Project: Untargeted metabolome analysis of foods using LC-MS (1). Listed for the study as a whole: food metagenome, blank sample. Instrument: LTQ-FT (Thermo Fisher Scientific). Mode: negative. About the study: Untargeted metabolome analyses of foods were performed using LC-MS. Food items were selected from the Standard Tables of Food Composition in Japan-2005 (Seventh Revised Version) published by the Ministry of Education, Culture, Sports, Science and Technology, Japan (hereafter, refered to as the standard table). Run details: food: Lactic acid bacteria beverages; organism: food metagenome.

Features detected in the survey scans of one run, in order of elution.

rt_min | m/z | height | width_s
10.56 | 656.885 | 5.7e3 | 9
10.56 | 394.581 | 5.2e3 | 13
10.56 | 990.278 | 3.9e3 | 7
10.60 | 740.846 | 1.9e4 | 16
10.60 | 976.758 | 1.9e4 | 14
10.60 | 789.136 | 1.5e4 | 21
10.60 | 945.294 | 1.5e4 | 23
10.60 | 588.898 | 1.4e4 | 12
10.60 | 808.834 | 1.3e4 | 12
10.60 | 922.292 | 1.2e4 | 23
10.60 | 670.812 | 1.1e4 | 14
10.60 | 764.806 | 8.6e3 | 16
10.60 | 612.858 | 8.4e3 | 21
10.60 | 654.839 | 8.3e3 | 9
10.60 | 832.795 | 8.1e3 | 11
10.60 | 899.289 | 7.4e3 | 16
10.60 | 680.845 | 7.3e3 | 9
10.60 | 1021.270 | 6.6e3 | 14
10.60 | 726.969 | 5.3e3 | 7
10.60 | 750.993 | 3.6e3 | 13
10.63 | 613.774 | 1.8e4 | 9
10.63 | 746.787 | 1.7e4 | 11
10.63 | 892.796 | 1.6e4 | 14
10.63 | 1060.720 | 1.4e4 | 14
10.63 | 822.762 | 1.3e4 | 14
10.63 | 979.291 | 1.2e4 | 15
10.63 | 780.781 | 1.2e4 | 14
10.63 | 552.397 | 1.2e4 | 39
10.63 | 932.730 | 1.1e4 | 9
10.63 | 696.820 | 1.1e4 | 11
10.63 | 628.832 | 9.6e3 | 14
10.63 | 848.769 | 9.5e3 | 9
10.63 | 940.242 | 9.5e3 | 14
10.63 | 698.788 | 7.4e3 | 12
10.63 | 1044.744 | 6.6e3 | 9
10.67 | 1076.693 | 2.3e4 | 16
10.67 | 841.264 | 1.9e4 | 11
10.67 | 864.743 | 1.9e4 | 11
10.67 | 830.749 | 1.8e4 | 14
10.67 | 926.742 | 1.7e4 | 18
10.67 | 644.806 | 1.6e4 | 18
10.67 | 754.775 | 1.5e4 | 18
10.67 | 982.699 | 1.5e4 | 9
10.67 | 755.774 | 1.3e4 | 14
10.67 | 898.263 | 1.2e4 | 11
10.67 | 1016.695 | 1.2e4 | 11
10.67 | 818.263 | 1.2e4 | 14
10.67 | 1144.682 | 1.2e4 | 14
10.67 | 1160.656 | 1.1e4 | 14
10.67 | 974.711 | 8.8e3 | 9
10.67 | 890.750 | 8.1e3 | 14
10.67 | 334.920 | 7.9e3 | 9
10.67 | 974.237 | 7.8e3 | 9
10.67 | 1101.653 | 6.6e3 | 9
10.71 | 712.794 | 2.3e4 | 14
10.71 | 864.267 | 2.2e4 | 18
10.71 | 1124.614 | 2.1e4 | 23
10.71 | 394.586 | 1.9e4 | 9
10.71 | 838.736 | 1.9e4 | 11
10.71 | 906.724 | 1.8e4 | 9
10.71 | 1110.639 | 1.8e4 | 16
10.71 | 686.787 | 1.8e4 | 16
10.71 | 486.869 | 1.6e4 | 21
10.71 | 948.704 | 1.6e4 | 11
10.71 | 915.710 | 1.6e4 | 9
10.71 | 678.800 | 1.6e4 | 14
10.71 | 770.748 | 1.6e4 | 14
10.71 | 796.756 | 1.5e4 | 14
10.71 | 1192.602 | 1.3e4 | 11
10.71 | 729.766 | 1.2e4 | 16
10.71 | 610.812 | 1.2e4 | 14
10.71 | 1176.629 | 1.2e4 | 18
10.71 | 817.235 | 1.2e4 | 16
10.71 | 1194.601 | 1.1e4 | 11
10.71 | 914.712 | 1.1e4 | 11
10.71 | 1244.615 | 1.0e4 | 9
10.71 | 975.712 | 9.9e3 | 9
10.71 | 990.685 | 9.7e3 | 9
10.71 | 180.973 | 7.3e3 | 14
10.75 | 1108.640 | 2.8e4 | 18
10.75 | 1092.667 | 2.8e4 | 18
10.75 | 762.761 | 1.8e4 | 18
10.75 | 694.773 | 1.7e4 | 16
10.75 | 991.685 | 1.6e4 | 9
10.75 | 905.679 | 1.3e4 | 18
10.75 | 969.184 | 1.2e4 | 9
10.75 | 812.728 | 1.2e4 | 23
10.75 | 1208.576 | 1.2e4 | 11
10.75 | 350.894 | 1.2e4 | 21
10.75 | 998.673 | 9.9e3 | 9
10.75 | 881.716 | 9.5e3 | 14
10.75 | 1158.563 | 9.1e3 | 25
10.75 | 618.800 | 8.9e3 | 16
10.75 | 976.660 | 8.7e3 | 11
10.75 | 855.709 | 7.7e3 | 16
10.75 | 960.686 | 7.4e3 | 20
10.75 | 808.738 | 7.1e3 | 14
10.78 | 812.182 | 2.4e4 | 14
10.78 | 1058.625 | 2.4e4 | 16
10.78 | 846.177 | 1.9e4 | 11
10.78 | 847.723 | 1.2e4 | 11
10.78 | 728.768 | 1.2e4 | 16
10.78 | 778.736 | 1.1e4 | 14
10.78 | 922.698 | 1.1e4 | 14
10.78 | 626.786 | 1.0e4 | 14
10.78 | 1142.588 | 9.4e3 | 28
10.78 | 196.947 | 8.0e3 | 16
10.82 | 1006.112 | 2.0e4 | 14
10.82 | 896.144 | 1.7e4 | 21
10.82 | 726.736 | 1.7e4 | 12
10.82 | 1043.040 | 1.6e4 | 14
10.82 | 778.188 | 1.5e4 | 25
10.82 | 930.138 | 1.5e4 | 12
10.82 | 368.277 | 1.5e4 | 37
10.82 | 1126.613 | 1.4e4 | 18
10.82 | 794.719 | 1.2e4 | 16
10.82 | 1226.548 | 1.2e4 | 23
10.82 | 711.747 | 9.4e3 | 14
10.82 | 702.761 | 8.5e3 | 23
10.86 | 674.722 | 2.3e4 | 14
10.86 | 826.673 | 2.2e4 | 9
10.86 | 742.710 | 2.2e4 | 14
10.86 | 783.241 | 2.2e4 | 18
10.86 | 590.762 | 2.2e4 | 12
10.86 | 810.698 | 2.0e4 | 9
10.86 | 658.749 | 1.9e4 | 12
10.86 | 967.067 | 1.9e4 | 14
10.86 | 854.163 | 1.7e4 | 16
10.86 | 888.158 | 1.7e4 | 14
10.86 | 1014.602 | 1.6e4 | 12
10.86 | 1397.391 | 1.6e4 | 12
10.86 | 998.126 | 1.6e4 | 14
10.86 | 1082.086 | 1.5e4 | 14
10.86 | 862.151 | 1.5e4 | 9
10.86 | 760.238 | 1.4e4 | 18
10.86 | 846.723 | 1.3e4 | 16
10.86 | 438.814 | 1.3e4 | 12
10.86 | 669.769 | 1.3e4 | 23
10.86 | 1443.394 | 1.2e4 | 16
10.86 | 824.711 | 1.1e4 | 21
10.90 | 849.112 | 2.7e4 | 19
10.90 | 424.933 | 2.6e4 | 12
10.90 | 758.684 | 2.3e4 | 12
10.90 | 773.136 | 2.2e4 | 16
10.90 | 606.736 | 2.0e4 | 9
10.90 | 502.193 | 1.9e4 | 32
10.90 | 702.214 | 1.9e4 | 21
10.90 | 744.194 | 1.7e4 | 23
10.90 | 786.176 | 1.7e4 | 25
10.90 | 394.576 | 1.5e4 | 34
10.90 | 812.684 | 1.4e4 | 28
10.90 | 980.107 | 1.4e4 | 18
10.90 | 1140.589 | 1.2e4 | 21
10.90 | 774.658 | 1.1e4 | 19
10.90 | 756.725 | 1.1e4 | 23
10.90 | 744.741 | 1.0e4 | 19
10.94 | 1235.336 | 2.9e4 | 21
10.94 | 1009.046 | 2.5e4 | 12
10.94 | 975.055 | 2.2e4 | 14
10.94 | 933.072 | 2.1e4 | 16
10.94 | 739.143 | 2.0e4 | 16
10.94 | 1018.034 | 1.8e4 | 9
10.94 | 938.125 | 1.8e4 | 14
10.94 | 807.131 | 1.6e4 | 9
10.94 | 1219.362 | 1.3e4 | 12
10.94 | 690.696 | 1.3e4 | 9
10.94 | 820.672 | 1.2e4 | 21
10.94 | 844.094 | 9.9e3 | 16
10.94 | 516.853 | 8.8e3 | 14
10.98 | 823.104 | 2.8e4 | 21
10.98 | 857.099 | 2.4e4 | 19
10.98 | 615.795 | 2.4e4 | 73
10.98 | 781.624 | 2.1e4 | 14
10.98 | 899.079 | 2.0e4 | 16
10.98 | 1110.241 | 1.7e4 | 19
10.98 | 1284.349 | 1.7e4 | 19
10.98 | 679.211 | 1.6e4 | 19
10.98 | 1118.884 | 1.4e4 | 36
10.98 | 954.911 | 1.4e4 | 21
10.98 | 1171.300 | 1.2e4 | 10
10.98 | 688.736 | 1.2e4 | 23
10.98 | 558.586 | 1.2e4 | 41
11.02 | 518.817 | 2.5e4 | 28
11.02 | 1090.573 | 2.3e4 | 18
11.02 | 768.798 | 2.3e4 | 9
11.02 | 1074.600 | 2.0e4 | 21
11.02 | 983.042 | 2.0e4 | 12
11.02 | 684.837 | 1.9e4 | 9
11.02 | 366.868 | 1.8e4 | 18
11.02 | 700.811 | 1.7e4 | 9
11.02 | 920.747 | 1.5e4 | 9
11.02 | 494.932 | 1.3e4 | 9
11.02 | 622.710 | 1.3e4 | 12
11.02 | 1174.534 | 1.2e4 | 14
11.02 | 424.926 | 1.1e4 | 37
11.02 | 1339.224 | 1.0e4 | 19
11.02 | 669.470 | 1.0e4 | 30
11.05 | 616.850 | 2.7e4 | 11
11.05 | 784.772 | 2.5e4 | 9
11.05 | 991.028 | 2.4e4 | 9
